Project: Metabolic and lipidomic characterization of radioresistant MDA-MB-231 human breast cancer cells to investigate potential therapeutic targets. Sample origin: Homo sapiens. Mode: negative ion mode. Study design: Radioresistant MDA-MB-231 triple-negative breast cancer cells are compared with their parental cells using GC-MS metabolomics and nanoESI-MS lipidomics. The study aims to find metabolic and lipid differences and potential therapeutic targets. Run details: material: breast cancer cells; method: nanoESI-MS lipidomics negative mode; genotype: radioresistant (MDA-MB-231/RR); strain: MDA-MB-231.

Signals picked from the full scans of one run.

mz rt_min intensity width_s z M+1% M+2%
623.7 1.59 2.7e3 4 - - -
615.3 1.59 4.6e3 10 - - -
557.2 1.59 4.6e3 2 - - -
632.0 1.59 4.3e3 4 - - -
615.1 1.59 3.2e3 5 - - -
776.3 1.59 3.0e3 1 - - -
791.4 1.59 2.9e3 8 - - -
551.7 1.59 2.7e3 3 - - -
864.6 1.59 2.6e3 5 - - -
596.2 1.60 6.7e3 4 - - -
568.6 1.60 3.1e3 1 - - -
819.5 1.60 4.0e3 7 - - -
1067.7 1.60 3.2e3 8 - - -
613.8 1.60 2.8e3 1 - - -
561.5 1.60 6.3e3 2 - - -
748.6 1.60 5.8e3 9 - - -
508.8 1.60 4.9e3 4 - - -
588.9 1.60 4.1e3 7 - - -
888.6 1.60 3.9e3 3 - - -
510.3 1.60 3.4e3 8 - - -
556.5 1.60 3.3e3 3 - - -
776.5 1.60 3.3e3 12 - - -
590.4 1.60 2.6e3 1 - - -
759.3 1.60 4.7e3 6 - - -
750.6 1.60 3.5e3 7 1 72 -
552.4 1.60 3.0e3 3 - - -
580.2 1.61 4.2e3 9 - - -
597.3 1.61 3.4e3 11 - - -
593.3 1.61 3.3e3 6 - - -
773.6 1.61 3.2e3 4 - - -
510.3 1.61 3.0e3 10 - - -
1042.1 1.61 2.8e3 5 - - -
660.2 1.61 2.5e3 1 - - -
568.2 1.61 6.0e3 8 - - -
582.3 1.61 6.0e3 10 - - -
538.4 1.61 5.5e3 8 - - -
575.8 1.61 3.4e3 4 - - -
593.0 1.61 2.9e3 1 - - -
642.1 1.61 3.3e3 5 1 41 -
556.2 1.61 3.0e3 6 - - -
